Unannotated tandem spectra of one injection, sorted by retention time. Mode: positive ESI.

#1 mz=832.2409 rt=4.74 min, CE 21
149.0450 9
200.0636 7
202.0657 10
218.0115 7
221.0851 13
239.0953 8
257.0356 7
281.0512 9
299.0617 25
325.6691 8
341.0185 7
355.0704 75
359.0293 12
415.0362 13
429.0895 17
620.4578 7
644.8265 10
700.2243 8
731.4016 7
798.7285 7
832.2385 100

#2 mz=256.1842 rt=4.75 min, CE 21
102.0914 7
194.0092 10
256.1841 100

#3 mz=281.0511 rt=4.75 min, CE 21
77.9197 3
123.1378 3
204.8705 3
281.0510 100

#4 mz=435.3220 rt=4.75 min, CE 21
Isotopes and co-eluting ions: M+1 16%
77.0446 95
86.9145 85
86.9396 91
98.9845 96
105.8610 100
140.1726 87
260.3029 93
401.1069 90

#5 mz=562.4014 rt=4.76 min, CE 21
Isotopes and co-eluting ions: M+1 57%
65.9876 12
88.1121 100
114.1300 12
154.9177 12
342.3053 11

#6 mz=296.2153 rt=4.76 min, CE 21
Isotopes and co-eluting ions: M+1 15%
53.9279 2
64.9995 2
90.9766 2
125.1073 20
139.1206 2
203.0855 12
207.1855 42
262.1297 2
276.7259 2
281.0510 27
281.2741 2
296.2155 100

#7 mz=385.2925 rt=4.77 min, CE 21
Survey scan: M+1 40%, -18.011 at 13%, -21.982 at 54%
62.9895 1
110.1058 2
221.8435 1
231.2556 1
385.2925 100

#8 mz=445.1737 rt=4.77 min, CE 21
54.9800 6
73.0467 7
85.1165 6
122.0764 6
198.2215 6
262.9708 13
276.9862 100
294.9970 13
330.0332 6
341.0174 9
359.0289 17
423.9319 6
424.1368 6
429.0890 11
445.1734 58

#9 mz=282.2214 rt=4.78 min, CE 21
84.9426 3
104.0814 3
124.1231 3
221.7480 3
251.3122 3
282.2215 100

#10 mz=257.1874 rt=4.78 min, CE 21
88.0757 7
102.0914 7
257.1881 100

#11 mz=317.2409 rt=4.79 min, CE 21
52.0428 16
52.9705 17
102.1276 89
137.9926 14
203.0853 100
223.8347 14
285.2209 17

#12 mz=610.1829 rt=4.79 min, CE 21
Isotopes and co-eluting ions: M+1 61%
88.0739 10
89.0600 10
203.0852 46
221.0839 12
281.0532 9
299.0623 9
318.6682 10
332.3519 8
355.0698 82
459.3025 9
610.1827 100

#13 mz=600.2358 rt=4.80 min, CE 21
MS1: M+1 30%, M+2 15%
89.0596 100
133.0861 79
332.9590 83
350.9696 92
375.0066 52
389.8286 48
435.0623 50
449.0757 54
551.1859 60
576.5535 47
579.4164 53

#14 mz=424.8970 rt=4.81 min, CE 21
90.9765 23
155.8458 18
158.9641 100
162.9092 17
239.1489 28
288.9209 20
365.1927 25
407.3353 20
424.8966 68

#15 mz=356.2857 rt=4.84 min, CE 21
51.9730 1
64.9774 2
73.0467 7
90.9769 2
91.0575 2
158.9640 6
220.9344 6
285.0096 2
286.0102 8
287.0067 2
356.2852 100

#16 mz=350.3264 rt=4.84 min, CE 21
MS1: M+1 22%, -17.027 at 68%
75.8970 98
82.0495 100
203.0308 87
227.2428 89

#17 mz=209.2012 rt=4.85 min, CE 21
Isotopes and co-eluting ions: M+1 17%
111.0147 1
149.0233 3
190.2179 1
209.2012 100

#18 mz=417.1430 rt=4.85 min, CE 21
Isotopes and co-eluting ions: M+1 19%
75.0549 5
194.9809 6
214.0636 6
276.9856 24
291.0017 100
309.0118 7
366.8532 6
417.1425 61

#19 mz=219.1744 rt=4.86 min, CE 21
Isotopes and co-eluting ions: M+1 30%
141.8201 1
219.1743 100

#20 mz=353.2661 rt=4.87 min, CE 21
52.9563 4
80.9479 7
107.0240 5
234.9073 5
255.7888 5
260.1568 5
353.2663 100

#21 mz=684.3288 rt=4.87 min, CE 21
73.0468 24
81.9780 13
105.0250 10
131.1309 11
178.0386 9
207.1008 10
221.0842 26
225.0428 18
239.0946 21
281.0512 11
285.0117 12
299.0624 17
341.0177 44
355.0696 75
359.0283 66
360.4183 9
372.7835 11
420.4481 11
429.0887 100
578.2913 10

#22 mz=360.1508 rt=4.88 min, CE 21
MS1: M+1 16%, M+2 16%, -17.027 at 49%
50.0466 91
76.8909 77
219.0652 76
233.9136 78
254.0271 83
255.9458 75
300.7633 74
310.2570 74
311.0993 100

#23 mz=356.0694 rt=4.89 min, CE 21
60.0088 3
73.0467 15
90.9764 4
91.0574 7
114.0567 3
158.9639 5
216.8972 3
256.2660 4
286.0087 14
356.0701 100

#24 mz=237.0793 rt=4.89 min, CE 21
51.0097 29
57.0581 29
57.9261 30
107.0365 33
131.0853 100
132.0890 61
211.1924 31
232.0964 29

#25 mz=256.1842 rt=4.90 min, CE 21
88.0757 8
194.0089 7
203.0849 10
256.1842 100

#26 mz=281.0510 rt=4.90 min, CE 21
110.0332 4
217.0703 4
263.2356 5
281.0511 100

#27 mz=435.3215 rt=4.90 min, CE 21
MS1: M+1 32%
125.0562 89
136.9592 90
268.1664 86
402.2417 100

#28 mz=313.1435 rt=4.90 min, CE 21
73.0466 24
74.0401 7
78.9867 7
91.0541 11
93.8625 8
107.0523 15
149.0233 10
209.0285 10
213.0107 8
225.0433 13
227.0397 43
241.0370 9
243.0346 23
281.0509 40
297.0457 8
299.0616 100
304.2085 7

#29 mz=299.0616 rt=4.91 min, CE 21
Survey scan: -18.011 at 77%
90.1111 6
218.9930 6
281.0504 39
283.0491 18
286.8758 6
299.0616 100

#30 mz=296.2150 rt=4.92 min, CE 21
76.8774 2
125.1073 20
149.0796 2
203.0855 11
207.1855 51
208.1713 2
222.1200 2
281.0508 13
281.9823 2
296.2155 100

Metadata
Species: Homo sapiens; human cytomegalovirus
Mass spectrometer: Thermo Orbitrap Exploris 240
Dose: 100 ug/mL
Strain: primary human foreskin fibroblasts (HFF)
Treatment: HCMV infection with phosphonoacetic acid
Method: positive mode, reversed phase C18
Material: cultured primary fibroblast cells
Time: 72 hours post infection
Data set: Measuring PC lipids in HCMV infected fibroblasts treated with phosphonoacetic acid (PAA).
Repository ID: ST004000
